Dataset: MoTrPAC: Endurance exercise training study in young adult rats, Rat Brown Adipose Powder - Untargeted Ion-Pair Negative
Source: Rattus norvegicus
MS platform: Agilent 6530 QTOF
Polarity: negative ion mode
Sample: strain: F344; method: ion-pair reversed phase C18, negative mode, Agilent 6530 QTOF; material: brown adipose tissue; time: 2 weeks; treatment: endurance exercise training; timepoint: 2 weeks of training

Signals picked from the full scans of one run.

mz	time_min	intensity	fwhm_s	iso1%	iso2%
389.241	12.24	3.7e3	10	28	-
848.148	12.29	3.9e3	6	32	-
119.036	12.29	2.3e3	11	-	-
735.792	12.30	4.6e3	41	-	-
650.815	12.30	4.5e3	41	-	-
430.328	12.30	3.6e3	6	34	-
427.355	12.30	2.7e3	6	-	-
386.230	12.32	3.0e3	7	-	-
276.993	12.32	2.8e3	15	-	-
210.150	12.35	5.1e3	8	-	-
820.770	12.35	3.7e3	55	-	-
311.122	12.37	2.0e3	6	-	-
408.058	12.39	3.0e3	8	-	-
373.012	12.40	2.2e3	53	-	-
477.036	12.42	2.2e3	11	-	-
872.146	12.45	7.5e3	6	28	10
748.154	12.45	3.1e3	5	-	-
918.107	12.45	2.4e3	5	-	-
979.105	12.45	2.2e3	6	-	-
903.077	12.45	2.0e3	6	30	-
924.126	12.47	2.8e3	6	36	-
1009.102	12.47	2.6e3	6	39	-
1003.086	12.47	2.3e3	6	-	-
839.149	12.47	2.1e3	5	-	-
1094.080	12.47	2.1e3	6	51	-
405.228	12.50	2.0e3	6	-	-
905.747	12.55	3.4e3	32	-	-
495.025	12.55	2.8e3	15	-	-
1160.679	12.55	2.2e3	67	-	-
990.725	12.57	3.2e3	44	-	-
387.020	12.57	2.4e3	39	-	-
477.026	12.57	2.1e3	18	-	-
415.014	12.57	2.0e3	10	-	-
294.985	12.59	2.4e3	8	-	-
523.025	12.59	2.1e3	27	-	-
563.018	12.60	2.2e3	17	-	-
431.024	12.62	2.0e3	28	-	-
429.025	12.62	2.0e3	18	-	-
512.270	12.65	5.6e3	8	32	-
599.262	12.65	3.4e3	6	-	-
545.027	12.65	3.4e3	28	-	-
484.376	12.67	3.0e3	6	-	-
454.051	12.67	2.9e3	4	-	-
684.241	12.67	2.2e3	6	-	-
509.032	12.69	2.7e3	23	-	-
433.019	12.69	2.4e3	8	-	-
908.207	12.69	2.3e3	7	60	-
565.037	12.70	2.5e3	13	-	-
465.025	12.70	2.2e3	8	-	-
583.032	12.70	2.1e3	16	-	-
423.011	12.72	3.1e3	48	-	-
593.033	12.72	2.2e3	7	-	-
481.021	12.74	2.6e3	36	-	-
381.016	12.74	2.4e3	10	-	-
511.032	12.74	2.3e3	5	-	-
441.017	12.74	2.1e3	8	-	-
571.038	12.74	2.0e3	13	-	-
439.015	12.75	2.4e3	15	-	-
613.020	12.77	2.2e3	17	-	-
531.018	12.79	3.0e3	24	-	-
477.024	12.79	2.7e3	17	-	-
583.026	12.79	2.4e3	11	-	-
529.033	12.79	2.3e3	10	-	-
555.031	12.80	2.7e3	20	-	-
493.027	12.80	2.5e3	27	-	-
521.032	12.80	2.4e3	27	-	-
489.021	12.80	2.2e3	17	-	-
415.018	12.80	2.1e3	16	-	-
441.007	12.82	3.3e3	41	-	-
447.022	12.84	2.9e3	46	-	-
625.034	12.84	2.2e3	16	-	-
635.041	12.84	2.1e3	11	-	-
886.162	12.85	4.4e3	7	31	-
437.023	12.85	2.6e3	27	-	-
431.287	12.85	2.5e3	6	-	-
483.029	12.87	3.4e3	21	-	-
577.033	12.87	3.4e3	26	-	-
449.018	12.87	2.8e3	18	-	-
581.025	12.87	2.7e3	17	-	-
425.339	12.87	2.6e3	5	-	-
675.032	12.87	2.3e3	12	-	-
687.019	12.87	2.3e3	5	-	-
475.024	12.87	2.3e3	31	-	-
435.014	12.89	2.9e3	30	-	-
467.021	12.89	2.8e3	23	-	-
405.016	12.89	2.7e3	50	-	-
161.914	12.89	2.4e3	39	-	-
427.020	12.89	2.2e3	22	-	-
469.025	12.90	4.0e3	38	-	-
501.027	12.90	3.7e3	39	-	-
483.018	12.90	3.6e3	26	-	-
431.017	12.90	2.5e3	21	-	-
527.032	12.92	3.6e3	28	-	-
503.022	12.92	2.9e3	24	-	-
549.025	12.92	2.6e3	27	-	-
655.046	12.92	2.4e3	6	-	-
719.035	12.92	2.2e3	16	-	-
415.013	12.92	2.0e3	17	-	-
615.034	12.94	3.2e3	19	-	-
493.016	12.94	3.0e3	54	-	-
509.027	12.94	2.9e3	11	-	-
541.037	12.94	2.7e3	34	-	-
553.037	12.94	2.5e3	13	-	-
487.021	12.95	4.9e3	48	-	-
473.009	12.95	4.3e3	40	-	-
401.338	12.95	3.5e3	6	-	-
465.016	12.95	3.2e3	73	-	-
429.013	12.95	2.1e3	30	-	-
519.027	12.97	3.9e3	19	-	-
455.014	12.97	3.7e3	41	-	-
499.021	12.97	3.3e3	39	-	-
391.005	12.97	2.5e3	65	-	-
358.999	12.97	2.1e3	17	-	-
511.023	12.99	3.0e3	26	-	-
559.035	12.99	2.8e3	35	-	-
437.019	12.99	2.5e3	10	-	-
558.328	13.00	6.7e3	5	30	-
519.022	13.00	3.7e3	15	-	-
555.023	13.00	3.5e3	11	-	-
428.277	13.00	3.4e3	5	-	-
938.141	13.00	3.0e3	6	-	-
621.035	13.00	2.8e3	14	-	-
733.036	13.00	2.6e3	20	-	-
753.029	13.00	2.5e3	11	-	-
725.030	13.00	2.4e3	5	-	-
471.017	13.00	2.3e3	22	-	-
557.031	13.02	3.6e3	41	-	-
533.028	13.02	3.4e3	37	-	-
539.030	13.02	3.4e3	34	-	-
479.026	13.02	3.1e3	38	-	-
453.012	13.02	3.0e3	32	-	-
573.036	13.02	2.9e3	37	-	-
445.014	13.02	2.5e3	23	-	-
401.011	13.02	2.3e3	10	-	-
421.011	13.02	2.3e3	48	-	-
439.013	13.02	2.2e3	16	-	-
847.034	13.02	2.1e3	13	-	-
403.015	13.02	2.1e3	5	-	-
513.024	13.04	3.1e3	65	-	-
495.017	13.04	2.9e3	51	-	-
603.037	13.04	2.6e3	17	-	-
431.025	13.04	2.4e3	8	-	-
389.003	13.04	2.1e3	48	-	-
633.037	13.05	3.4e3	5	-	-
697.042	13.05	2.7e3	21	-	-
489.015	13.05	2.6e3	5	-	-
427.009	13.05	2.3e3	13	-	-
807.034	13.05	2.2e3	13	-	-
369.002	13.05	2.2e3	19	-	-
443.016	13.05	2.0e3	19	-	-
547.030	13.07	3.7e3	25	-	-
497.023	13.07	3.2e3	40	-	-
581.030	13.07	3.1e3	11	-	-
521.024	13.07	2.8e3	34	-	-
801.041	13.07	2.3e3	16	-	-
433.018	13.07	2.2e3	17	-	-
811.049	13.07	2.0e3	8	-	-
505.014	13.09	4.9e3	49	-	-
693.030	13.09	3.0e3	12	-	-
481.020	13.09	2.6e3	30	-	-
795.034	13.09	2.5e3	19	-	-
829.041	13.09	2.5e3	16	-	-
419.011	13.09	2.2e3	18	-	-
343.260	13.09	2.1e3	9	-	-
143.108	13.10	4.6e3	4	-	-
529.024	13.10	3.5e3	68	-	-
639.041	13.10	3.1e3	22	-	-
332.182	13.10	2.8e3	4	-	-
525.030	13.10	2.6e3	49	-	-
471.012	13.10	2.5e3	9	-	-
475.012	13.10	2.4e3	37	-	-
461.017	13.10	2.3e3	20	-	-
385.271	13.12	4.5e3	5	27	-
401.338	13.12	3.9e3	5	-	-
669.031	13.12	3.4e3	13	63	-
527.024	13.12	3.3e3	30	-	-
437.016	13.12	3.0e3	5	-	-
594.032	13.12	2.4e3	30	-	-
457.013	13.12	2.2e3	12	-	-
251.096	13.14	8.3e3	4	-	-
631.024	13.14	3.3e3	13	-	-
745.028	13.15	4.0e3	16	42	-
675.036	13.15	3.6e3	10	-	-
453.006	13.15	2.6e3	15	-	-
415.007	13.15	2.1e3	13	-	-
563.027	13.17	4.2e3	51	-	-
777.031	13.17	3.9e3	10	-	-
717.037	13.17	3.5e3	16	-	-
433.010	13.17	3.2e3	11	-	-
485.013	13.17	3.1e3	20	37	-
895.059	13.17	2.3e3	16	-	-
527.221	13.17	2.0e3	5	-	-
378.154	13.19	5.1e3	5	-	-
669.038	13.19	4.0e3	23	-	-
545.026	13.19	3.5e3	28	-	-
491.010	13.19	3.4e3	12	-	-
375.179	13.19	3.2e3	4	-	-
585.031	13.19	3.0e3	27	-	-
577.026	13.20	3.8e3	40	-	-
699.033	13.20	3.4e3	22	-	-
